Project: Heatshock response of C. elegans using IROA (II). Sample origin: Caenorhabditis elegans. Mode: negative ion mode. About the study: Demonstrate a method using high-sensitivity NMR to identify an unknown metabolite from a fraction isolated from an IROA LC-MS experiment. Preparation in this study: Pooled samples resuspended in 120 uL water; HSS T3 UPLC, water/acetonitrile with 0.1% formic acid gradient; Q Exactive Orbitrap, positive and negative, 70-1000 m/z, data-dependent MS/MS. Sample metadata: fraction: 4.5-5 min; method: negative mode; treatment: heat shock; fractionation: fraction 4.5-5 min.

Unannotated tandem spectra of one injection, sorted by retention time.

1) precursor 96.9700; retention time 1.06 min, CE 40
78.959;100 | 96.970;20

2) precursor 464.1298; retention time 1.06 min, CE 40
68.996;15 | 110.976;47 | 112.986;100

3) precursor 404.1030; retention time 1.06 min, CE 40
61.988;100

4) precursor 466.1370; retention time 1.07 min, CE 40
68.996;18 | 110.976;13 | 112.986;100

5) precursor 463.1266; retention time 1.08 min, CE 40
68.996;20 | 110.976;43 | 112.986;100

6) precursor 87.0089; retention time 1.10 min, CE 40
51.939;8 | 59.014;9 | 60.993;100 | 61.901;8 | 87.009;91

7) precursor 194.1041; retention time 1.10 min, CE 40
58.029;6 | 59.033;30 | 60.036;100 | 61.020;9 | 72.064;6 | 104.054;6 | 134.083;9 | 177.097;10 | 178.100;13

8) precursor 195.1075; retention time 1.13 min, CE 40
59.033;23 | 60.036;100 | 61.020;10 | 78.959;7 | 104.054;8 | 134.083;9 | 152.893;6 | 152.905;9 | 177.097;6 | 178.100;14

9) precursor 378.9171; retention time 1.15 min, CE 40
146.961;54 | 174.956;100 | 244.013;5

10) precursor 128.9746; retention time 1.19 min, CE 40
61.988;58 | 82.990;25 | 84.985;100 | 126.905;24 | 128.975;18

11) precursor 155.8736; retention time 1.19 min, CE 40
57.975;17 | 66.994;26 | 87.009;18 | 110.984;100 | 155.874;9

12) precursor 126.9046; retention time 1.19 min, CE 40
80.994;3 | 82.990;66 | 83.050;8 | 84.985;21 | 98.985;5 | 126.905;100

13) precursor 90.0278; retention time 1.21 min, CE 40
60.993;100 | 90.028;41

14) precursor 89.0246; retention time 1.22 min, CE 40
60.993;85 | 87.009;28 | 89.025;100

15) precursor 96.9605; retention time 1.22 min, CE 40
78.959;100 | 96.960;46

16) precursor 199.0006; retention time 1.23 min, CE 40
78.959;46 | 87.009;6 | 88.988;6 | 96.970;100 | 98.957;9 | 110.970;7 | 114.951;9 | 142.946;12

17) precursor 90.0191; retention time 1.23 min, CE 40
60.993;100 | 90.019;16

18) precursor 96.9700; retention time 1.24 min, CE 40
78.959;100 | 96.970;20

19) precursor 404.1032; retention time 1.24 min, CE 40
61.988;100 | 223.019;8

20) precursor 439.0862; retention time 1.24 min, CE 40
71.014;5 | 78.959;28 | 87.925;8 | 96.961;48 | 96.970;100 | 99.009;13 | 103.921;25 | 104.928;32 | 171.946;27 | 174.955;5

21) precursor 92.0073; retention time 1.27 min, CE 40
51.126;84 | 75.468;100

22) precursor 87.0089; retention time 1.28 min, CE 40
59.014;11 | 60.993;21 | 69.963;3 | 76.013;3 | 87.009;100

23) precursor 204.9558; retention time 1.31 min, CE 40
61.020;4 | 114.086;13 | 115.089;100 | 159.078;5 | 160.082;36

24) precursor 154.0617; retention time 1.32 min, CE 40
64.999;6 | 66.994;23 | 68.996;8 | 87.009;4 | 108.989;21 | 110.984;100 | 112.986;8

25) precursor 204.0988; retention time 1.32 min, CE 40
61.020;5 | 85.059;4 | 114.086;19 | 115.089;100 | 159.079;7 | 160.082;34 | 204.099;5

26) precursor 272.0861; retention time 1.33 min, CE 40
61.020;10 | 114.086;19 | 115.089;100 | 139.080;4 | 141.096;7 | 159.079;15 | 159.106;5 | 160.082;71 | 203.096;22 | 204.099;48

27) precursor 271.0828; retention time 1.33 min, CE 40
61.020;12 | 114.086;23 | 115.089;100 | 141.096;9 | 159.079;19 | 159.106;5 | 160.082;71 | 202.092;7 | 203.096;27 | 204.099;44

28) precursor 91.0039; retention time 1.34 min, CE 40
60.007;9 | 60.993;64 | 88.988;22 | 89.025;100

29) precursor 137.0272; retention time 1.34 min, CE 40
73.020;20 | 74.024;63 | 75.000;13 | 92.035;10 | 92.921;4 | 93.035;10 | 117.010;7 | 118.014;55 | 119.017;100 | 137.027;33

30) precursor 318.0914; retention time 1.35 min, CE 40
68.996;62 | 110.072;6 | 112.986;100 | 115.089;24 | 146.961;8 | 160.082;14 | 180.922;8 | 204.099;8

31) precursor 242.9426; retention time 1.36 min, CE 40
118.966;7 | 146.961;100 | 174.956;21

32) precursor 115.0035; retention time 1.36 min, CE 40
68.996;100 | 112.986;5

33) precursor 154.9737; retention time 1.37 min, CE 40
66.994;25 | 108.989;10 | 110.984;100 | 154.974;8

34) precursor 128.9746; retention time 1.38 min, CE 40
61.988;40 | 82.990;22 | 84.985;100 | 116.947;4 | 126.905;18 | 128.975;18

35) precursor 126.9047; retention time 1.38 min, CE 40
80.994;5 | 82.030;5 | 82.990;98 | 83.050;11 | 84.985;29 | 98.985;7 | 116.947;4 | 126.905;100

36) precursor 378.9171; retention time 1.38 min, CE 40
78.959;5 | 146.961;56 | 174.956;100

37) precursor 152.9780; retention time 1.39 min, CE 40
64.999;16 | 66.994;24 | 108.989;49 | 110.984;100

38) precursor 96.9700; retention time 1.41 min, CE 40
78.959;100 | 96.970;21

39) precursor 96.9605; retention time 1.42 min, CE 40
78.959;100 | 96.960;47

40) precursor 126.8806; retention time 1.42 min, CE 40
80.994;6 | 82.990;100 | 83.050;7 | 84.985;5 | 96.961;19 | 98.985;8 | 124.991;4 | 126.881;21

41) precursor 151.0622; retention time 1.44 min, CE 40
64.999;26 | 76.031;11 | 80.965;5 | 88.059;5 | 108.989;100

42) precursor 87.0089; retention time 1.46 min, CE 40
50.124;7 | 56.548;7 | 60.993;100 | 64.158;8 | 81.904;10 | 87.009;98

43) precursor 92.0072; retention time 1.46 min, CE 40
50.719;100 | 51.966;94 | 59.006;91

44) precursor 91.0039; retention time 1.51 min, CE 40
60.993;85 | 88.988;57 | 89.025;100 | 89.429;11

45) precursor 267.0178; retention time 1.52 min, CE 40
87.926;10 | 103.921;100 | 104.928;11 | 119.073;10 | 120.085;12 | 121.088;56 | 126.905;22 | 132.979;13 | 176.019;14 | 177.023;94

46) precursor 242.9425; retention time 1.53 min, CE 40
118.966;6 | 146.961;100 | 174.956;21

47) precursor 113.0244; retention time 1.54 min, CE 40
68.996;100 | 84.991;8

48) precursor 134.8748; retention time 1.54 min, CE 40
92.920;18 | 132.868;100

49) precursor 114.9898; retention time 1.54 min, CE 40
68.996;100 | 84.991;12 | 98.026;7 | 112.986;7

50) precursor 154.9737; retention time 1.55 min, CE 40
64.999;4 | 66.994;25 | 108.989;11 | 110.984;100 | 154.974;8

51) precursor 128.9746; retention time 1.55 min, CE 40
61.988;48 | 82.990;24 | 84.985;100 | 116.947;4 | 126.905;26 | 128.975;16

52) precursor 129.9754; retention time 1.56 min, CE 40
61.988;57 | 84.985;100 | 87.045;8 | 102.989;9

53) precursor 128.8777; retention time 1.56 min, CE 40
61.988;46 | 82.990;26 | 84.985;100 | 126.881;5 | 126.905;36 | 128.878;11

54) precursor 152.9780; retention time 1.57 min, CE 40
64.999;14 | 66.994;25 | 108.989;47 | 110.984;100

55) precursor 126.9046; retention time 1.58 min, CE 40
80.994;3 | 82.990;70 | 83.050;5 | 84.985;15 | 98.985;4 | 126.905;100

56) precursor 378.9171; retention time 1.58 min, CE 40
146.961;56 | 174.956;100

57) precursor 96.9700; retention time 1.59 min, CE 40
78.959;100 | 96.970;19

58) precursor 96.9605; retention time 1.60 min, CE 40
78.959;100 | 96.961;42

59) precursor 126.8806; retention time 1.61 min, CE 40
80.994;7 | 82.990;100 | 83.050;9 | 84.985;10 | 98.985;6 | 126.881;27

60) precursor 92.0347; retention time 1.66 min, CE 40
74.024;4 | 90.028;33 | 92.035;100

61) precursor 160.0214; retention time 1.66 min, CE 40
89.025;15 | 90.028;36 | 91.032;37 | 92.035;100 | 102.989;10 | 115.021;4 | 130.983;12

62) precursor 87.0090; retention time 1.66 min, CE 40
60.993;33 | 69.020;3 | 71.014;61 | 72.993;5 | 87.009;100

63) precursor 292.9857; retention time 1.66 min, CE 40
89.025;100 | 90.028;5 | 157.011;7 | 178.994;5

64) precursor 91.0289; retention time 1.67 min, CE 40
89.025;100 | 91.032;5

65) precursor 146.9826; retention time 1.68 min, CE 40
87.926;16 | 89.025;100 | 102.949;10 | 118.966;4

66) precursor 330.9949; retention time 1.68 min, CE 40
89.025;100 | 172.976;63 | 190.987;84 | 203.013;13 | 214.987;21 | 217.002;11 | 218.982;22 | 232.997;42 | 235.013;31 | 263.008;19

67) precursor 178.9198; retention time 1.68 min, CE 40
87.009;5 | 89.025;8 | 92.994;7 | 122.894;11 | 135.004;100 | 136.007;6 | 136.983;10 | 178.920;5

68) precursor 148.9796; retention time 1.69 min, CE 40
87.926;12 | 89.025;100 | 90.028;10 | 92.035;10 | 102.949;7

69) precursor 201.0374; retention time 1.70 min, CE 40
89.025;100 | 90.028;5

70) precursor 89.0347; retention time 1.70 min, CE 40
60.993;31 | 71.014;100 | 87.009;80

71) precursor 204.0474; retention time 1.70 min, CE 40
89.025;100 | 90.028;24 | 91.032;18 | 92.035;53 | 129.004;10 | 156.999;7 | 158.951;4

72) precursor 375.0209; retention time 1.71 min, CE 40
89.025;100 | 174.955;24 | 178.993;29 | 190.987;44 | 203.014;66 | 214.986;28 | 217.003;26 | 232.997;73 | 235.014;69 | 263.008;23

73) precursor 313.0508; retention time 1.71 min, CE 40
89.025;100 | 90.028;5 | 110.970;6 | 135.004;5 | 146.961;9 | 156.999;6 | 174.956;6 | 178.993;4 | 203.013;13

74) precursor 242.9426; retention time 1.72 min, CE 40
118.966;6 | 146.961;100 | 170.958;5 | 174.956;21

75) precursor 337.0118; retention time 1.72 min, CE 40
89.025;100 | 90.028;5 | 156.999;4 | 201.038;4

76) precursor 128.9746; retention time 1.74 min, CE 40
61.988;64 | 82.990;30 | 84.985;100 | 89.025;5 | 116.947;7 | 126.905;48 | 128.975;20

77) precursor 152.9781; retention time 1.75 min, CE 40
64.999;14 | 66.994;22 | 108.989;45 | 110.984;100

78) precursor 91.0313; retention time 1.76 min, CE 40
60.993;4 | 89.025;100 | 91.031;5

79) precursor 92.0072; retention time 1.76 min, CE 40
52.943;13 | 90.028;100

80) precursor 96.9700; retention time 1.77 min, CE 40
78.959;100 | 96.970;21

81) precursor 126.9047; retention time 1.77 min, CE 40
80.994;3 | 82.990;52 | 83.050;5 | 84.985;18 | 98.985;4 | 126.905;100

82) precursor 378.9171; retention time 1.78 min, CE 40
146.961;57 | 174.956;100 | 175.959;4

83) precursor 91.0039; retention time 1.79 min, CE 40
60.993;9 | 88.988;4 | 89.025;100

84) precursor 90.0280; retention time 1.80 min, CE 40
51.066;6 | 59.001;7 | 60.993;100 | 67.975;8 | 71.014;19 | 87.009;36 | 90.028;65

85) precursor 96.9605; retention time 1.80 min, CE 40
78.959;100 | 96.961;41

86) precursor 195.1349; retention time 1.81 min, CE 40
60.036;39 | 78.959;86 | 82.990;100 | 126.905;64 | 126.979;65 | 128.975;44 | 140.951;39 | 151.118;52 | 152.905;75 | 195.136;58

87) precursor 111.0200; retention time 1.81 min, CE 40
68.996;100 | 84.991;16 | 111.020;16

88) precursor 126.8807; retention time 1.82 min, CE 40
80.994;7 | 82.990;100 | 83.050;7 | 84.985;5 | 98.985;6 | 126.881;22

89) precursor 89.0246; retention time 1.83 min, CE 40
51.945;1 | 60.993;10 | 71.014;3 | 87.009;3 | 89.025;100

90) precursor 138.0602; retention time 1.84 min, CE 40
78.959;7 | 92.920;47 | 93.035;46 | 94.038;7 | 94.918;31 | 96.039;8 | 110.047;10 | 111.050;42 | 136.054;8 | 138.060;100

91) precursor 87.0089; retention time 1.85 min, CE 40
60.993;95 | 71.014;5 | 72.276;6 | 74.462;6 | 87.009;100

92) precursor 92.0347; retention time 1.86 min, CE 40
60.663;9 | 90.028;18 | 92.035;100

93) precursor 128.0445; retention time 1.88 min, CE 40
61.988;30 | 82.990;57 | 83.051;8 | 84.985;100 | 98.985;5 | 128.045;15

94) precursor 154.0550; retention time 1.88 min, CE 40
64.999;9 | 66.994;25 | 108.989;26 | 110.984;100 | 137.029;4 | 138.032;12

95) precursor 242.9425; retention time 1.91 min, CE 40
118.966;7 | 146.961;100 | 174.956;21

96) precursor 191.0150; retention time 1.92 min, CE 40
61.988;5 | 87.926;31 | 102.949;100 | 103.921;25 | 122.024;12 | 123.028;4 | 146.938;6

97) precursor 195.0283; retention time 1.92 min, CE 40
78.959;14 | 82.990;29 | 84.985;11 | 96.962;11 | 126.905;13 | 126.979;26 | 127.041;46 | 128.045;100 | 140.951;15 | 152.904;23

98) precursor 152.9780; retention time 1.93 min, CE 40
64.999;12 | 66.994;22 | 108.989;41 | 110.984;100

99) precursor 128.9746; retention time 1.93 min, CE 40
61.988;43 | 82.990;26 | 83.051;5 | 84.985;100 | 116.947;4 | 126.881;5 | 126.905;21 | 128.975;17

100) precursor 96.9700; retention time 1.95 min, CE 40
78.959;100 | 96.970;21
